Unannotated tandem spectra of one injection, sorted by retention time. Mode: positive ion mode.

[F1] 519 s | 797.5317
184.075 (999)
333.244 (409)
175.150 (184)
359.251 (169)
211.150 (156)
636.341 (141)
636.446 (138)
189.168 (136)
109.033 (134)
255.176 (134)
228.180 (130)
301.205 (128)
215.150 (125)
161.133 (121)
105.070 (117)
147.077 (115)
149.102 (115)
163.109 (115)
233.222 (115)
275.164 (112)
157.104 (110)
175.113 (110)

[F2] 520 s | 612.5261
612.523 (999)
297.209 (371)
241.095 (196)
239.236 (191)
137.096 (180)
172.064 (170)
479.249 (170)
497.260 (164)
131.082 (162)
249.152 (159)
257.256 (159)
135.125 (156)
398.197 (154)
125.062 (151)
165.075 (148)
175.069 (148)
253.145 (148)
231.109 (146)
413.297 (146)
435.346 (146)
610.209 (146)
210.139 (143)

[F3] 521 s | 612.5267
612.518 (999)
297.209 (542)
135.005 (316)
144.104 (280)
131.048 (223)
139.150 (223)
340.352 (223)
161.133 (212)
215.107 (212)
171.078 (208)
269.176 (208)
582.326 (208)
364.035 (205)
470.812 (205)
155.092 (201)
299.216 (201)
246.143 (198)
276.172 (198)
195.178 (190)
310.912 (187)
173.062 (183)
298.199 (183)

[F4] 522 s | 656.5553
169.168 (999)
158.972 (886)
109.071 (788)
434.877 (788)
255.239 (773)
500.839 (773)
121.066 (760)
135.007 (760)
145.050 (732)
216.926 (732)
257.208 (718)
270.222 (718)
342.246 (718)
295.154 (703)
362.882 (703)
386.235 (689)
447.202 (689)
460.830 (689)
381.284 (661)
575.450 (647)
226.941 (619)
517.404 (591)

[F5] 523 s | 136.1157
121.090 (999)
120.082 (531)
136.112 (388)
106.065 (381)
134.100 (368)
104.049 (152)
122.097 (131)
133.088 (110)

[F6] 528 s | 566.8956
226.952 (999)
227.955 (183)
295.941 (164)
158.968 (157)
408.891 (157)
346.189 (147)
342.235 (145)
199.151 (140)
362.925 (130)
429.792 (130)
249.929 (128)
337.952 (125)
197.981 (123)
370.163 (116)
529.772 (116)
155.112 (109)
200.961 (109)
501.156 (106)
276.933 (99)
176.116 (97)
240.919 (97)
485.320 (97)

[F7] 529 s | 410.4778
410.472 (999)
270.323 (154)
243.279 (144)
184.071 (139)
147.116 (136)
135.079 (121)
321.175 (121)
361.258 (118)
136.075 (113)
142.012 (108)
380.104 (108)
249.109 (100)
382.863 (98)
186.229 (87)
346.801 (80)
407.693 (77)
318.066 (74)
172.995 (67)
214.261 (64)

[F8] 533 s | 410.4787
147.118 (999)
137.010 (624)
270.323 (610)
242.292 (583)
141.962 (555)
311.301 (444)
204.904 (430)
314.391 (347)
130.166 (250)

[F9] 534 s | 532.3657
262.924 (999)
434.910 (919)
463.405 (804)
235.092 (643)
341.182 (597)
336.939 (585)
385.183 (585)
326.993 (528)
398.899 (528)
352.826 (505)
366.907 (505)
497.846 (505)
394.326 (494)
529.419 (494)
482.386 (482)
330.909 (471)
226.940 (448)
261.918 (436)
243.937 (425)
500.375 (425)
530.495 (425)
280.161 (402)

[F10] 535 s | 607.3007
547.275 (999)
200.954 (703)
226.954 (344)
270.976 (318)
548.278 (307)
575.256 (300)
249.184 (296)
336.926 (237)
460.236 (233)
265.961 (222)
505.199 (222)
283.224 (215)
473.233 (215)
487.250 (207)
590.185 (200)
290.247 (192)
352.232 (178)
158.968 (170)
507.259 (170)
580.301 (167)
400.973 (163)
243.120 (159)

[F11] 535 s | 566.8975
226.951 (999)
294.940 (328)
239.161 (220)
151.140 (213)
330.229 (210)
175.149 (207)
158.968 (204)
202.170 (195)
227.961 (192)
121.099 (173)
183.119 (173)
433.007 (167)
485.801 (167)
270.987 (164)
176.147 (161)
496.395 (161)
553.394 (161)
209.133 (158)
133.090 (155)
376.291 (155)
169.108 (148)
201.166 (148)

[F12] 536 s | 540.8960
200.953 (999)
336.926 (222)
169.106 (195)
480.476 (190)
270.975 (163)
135.007 (160)
257.112 (160)
360.890 (160)
226.961 (155)
197.973 (139)
510.347 (136)
539.138 (128)
158.963 (125)
404.924 (110)
539.263 (110)
197.083 (104)
429.820 (104)
235.131 (102)
467.368 (88)
476.143 (88)
523.787 (88)
538.242 (85)

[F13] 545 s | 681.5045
540.476 (999)
681.502 (779)
164.009 (771)
638.451 (593)
541.475 (332)
542.474 (310)
558.492 (277)
120.969 (266)
620.445 (247)
522.464 (222)
679.574 (211)
678.562 (195)
226.957 (176)
270.980 (170)
477.434 (170)
501.499 (162)
524.805 (156)
145.998 (151)
381.311 (148)
200.949 (145)
639.455 (145)
255.141 (143)

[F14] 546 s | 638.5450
297.206 (999)
226.951 (915)
636.151 (820)
295.189 (768)
296.193 (715)
298.224 (694)
568.829 (652)
275.184 (631)
286.281 (631)
357.150 (599)
151.150 (589)
636.492 (578)
635.143 (568)
227.955 (557)
590.790 (515)
579.444 (505)
390.856 (494)
570.311 (484)
204.147 (473)
308.905 (473)
518.487 (473)
228.961 (463)

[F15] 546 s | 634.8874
226.953 (999)
294.822 (226)
633.140 (223)
277.172 (205)
175.148 (180)
200.952 (174)
294.939 (171)
295.188 (171)
193.161 (168)
153.131 (158)
296.986 (158)
507.197 (155)
158.965 (152)
502.904 (152)
201.961 (136)
321.200 (130)
362.932 (127)
227.949 (121)
199.156 (118)
228.954 (109)
284.143 (105)
564.769 (96)

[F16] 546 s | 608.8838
336.926 (999)
200.954 (339)
226.954 (327)
476.891 (244)
135.009 (241)
444.924 (222)
404.918 (212)
270.978 (209)
472.915 (209)
379.235 (190)
592.426 (190)
132.993 (181)
394.864 (174)
177.160 (165)
265.966 (165)
539.190 (162)
147.113 (155)
251.092 (155)
428.320 (152)
607.291 (149)
434.902 (143)
591.458 (140)

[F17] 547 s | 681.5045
540.474 (999)
638.456 (392)
164.009 (389)
541.478 (289)
639.455 (243)
640.460 (193)
200.955 (160)
120.970 (152)
558.486 (124)
518.501 (105)
270.984 (99)
559.497 (99)
517.427 (97)
576.406 (94)
268.941 (93)
249.115 (88)
366.123 (86)
203.965 (82)
519.497 (82)
202.991 (80)
542.470 (80)
191.032 (78)

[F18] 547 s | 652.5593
652.553 (999)
189.165 (281)
207.174 (269)
309.212 (206)
226.951 (162)
165.170 (139)
158.964 (132)
270.979 (122)
149.136 (109)
245.039 (109)
398.880 (107)
123.116 (101)
650.309 (101)
368.274 (97)
450.808 (94)
308.909 (92)
310.207 (92)
310.926 (92)
649.458 (92)
285.292 (88)
650.584 (88)
244.990 (86)

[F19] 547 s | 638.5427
638.533 (999)
297.209 (859)
267.275 (427)
193.156 (356)
279.203 (347)
165.157 (324)
151.142 (310)
295.193 (305)
262.250 (281)
95.102 (277)
209.156 (263)
301.161 (253)
195.141 (239)
635.438 (239)
213.106 (235)
286.274 (235)
315.208 (235)
158.963 (230)
226.951 (230)
139.112 (220)
390.856 (220)
636.452 (220)

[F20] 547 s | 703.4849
226.953 (999)
703.479 (966)
362.925 (301)
444.318 (206)
185.995 (188)
158.972 (185)
179.150 (179)
701.575 (173)
305.250 (167)
435.317 (161)
391.266 (158)
501.374 (152)
641.533 (152)
640.752 (140)
297.000 (137)
360.237 (134)
365.134 (134)
427.108 (128)
518.373 (128)
518.795 (128)
216.920 (125)
310.926 (122)

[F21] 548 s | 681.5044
540.477 (999)
638.454 (763)
164.009 (702)
541.483 (452)
135.116 (260)
370.289 (250)
678.550 (230)
558.480 (206)
639.456 (199)
186.020 (189)
440.877 (189)
560.488 (189)
500.467 (186)
614.443 (186)
337.948 (182)
385.226 (175)
471.339 (175)
135.058 (172)
200.940 (172)
463.838 (172)
145.964 (169)
663.467 (169)

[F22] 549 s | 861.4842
793.482 (999)
794.485 (696)
795.491 (280)
184.072 (277)
859.639 (237)
790.537 (231)
715.793 (211)
226.960 (191)
718.260 (188)
630.865 (178)
496.115 (175)
135.000 (158)
602.465 (155)
558.278 (152)
859.532 (152)
522.594 (145)
657.845 (145)
337.161 (142)
491.017 (135)
394.966 (132)
448.920 (132)
603.467 (125)

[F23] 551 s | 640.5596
640.551 (999)
297.205 (340)
638.538 (140)
267.273 (126)
249.253 (65)
195.178 (60)
196.181 (49)
301.216 (49)
298.217 (45)
227.955 (42)
213.185 (40)
262.917 (40)
144.102 (39)
178.174 (39)
125.142 (38)
478.474 (38)
303.184 (37)
636.788 (37)
193.161 (36)
325.204 (36)
356.271 (36)
123.122 (35)

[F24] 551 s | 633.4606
226.953 (999)
161.134 (574)
359.256 (359)
267.208 (321)
131.092 (318)
213.168 (312)
332.230 (296)
129.056 (290)
541.404 (265)
241.195 (236)
201.133 (230)
161.095 (221)
305.202 (214)
171.092 (208)
188.154 (205)
235.141 (205)
251.187 (205)
395.255 (199)
415.296 (199)
119.095 (195)
123.118 (195)
175.163 (195)

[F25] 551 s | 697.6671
360.326 (999)
158.969 (269)
695.552 (191)
336.924 (164)
244.980 (162)
200.958 (159)
409.893 (145)
353.163 (143)
380.853 (143)
540.475 (137)
624.837 (137)
435.263 (135)
518.826 (135)
367.239 (132)
361.334 (129)
393.157 (129)
424.842 (129)
270.971 (121)
356.984 (121)
557.861 (121)
288.920 (118)
357.233 (118)

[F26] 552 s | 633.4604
226.954 (999)
359.254 (343)
331.225 (283)
215.187 (206)
346.837 (195)
361.272 (178)
205.157 (173)
149.135 (170)
215.170 (170)
185.135 (162)
119.084 (159)
163.157 (159)
212.145 (159)
158.966 (156)
209.118 (156)
285.221 (156)
373.901 (156)
131.091 (154)
245.955 (154)
523.418 (154)
144.094 (151)
160.129 (145)

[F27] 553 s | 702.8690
226.953 (999)
294.940 (269)
158.967 (234)
362.925 (175)
297.002 (157)
311.266 (139)
532.307 (131)
647.461 (126)
432.891 (116)
558.890 (104)
430.914 (102)
513.269 (100)
569.322 (96)
380.297 (94)
429.234 (88)
700.393 (86)
432.824 (82)
642.470 (82)
200.957 (79)
497.264 (79)
617.481 (79)
699.445 (79)

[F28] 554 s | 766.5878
184.074 (999)
226.954 (244)
362.925 (145)
135.005 (128)
331.234 (106)
185.081 (105)
428.005 (91)
225.255 (86)
273.005 (86)
291.193 (86)
265.949 (85)
558.941 (82)
497.853 (80)
592.463 (79)
158.970 (77)
313.147 (77)
200.951 (74)
294.937 (74)
374.251 (74)
616.806 (74)
285.950 (72)
356.908 (72)

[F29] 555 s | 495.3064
495.300 (999)
158.964 (289)
226.951 (281)
362.847 (141)
357.141 (134)
251.100 (131)
356.909 (129)
260.894 (119)
479.004 (119)
172.121 (117)
260.207 (110)
493.216 (100)
490.823 (91)
329.900 (86)
486.481 (86)
437.183 (81)
237.113 (76)
490.933 (72)
246.914 (64)
220.933 (52)
491.877 (45)
493.309 (41)

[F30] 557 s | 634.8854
226.951 (999)
158.963 (344)
470.264 (143)
632.504 (132)
219.218 (122)
227.950 (120)
199.063 (118)
384.906 (115)
294.952 (111)
525.082 (109)
90.981 (107)
326.997 (107)
438.178 (107)
462.896 (107)
604.763 (107)
240.919 (105)
362.929 (105)
362.851 (103)
435.005 (103)
108.092 (101)
497.362 (101)
128.958 (99)

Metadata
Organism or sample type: Acropora yongei
MS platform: maXis
Extract: 70% methanol
Material: coral tissue extract
Method: C18 UPLC, positive ESI, maXis Q-TOF
Project: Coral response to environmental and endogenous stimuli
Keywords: coral, bleaching, growth, ontogeny
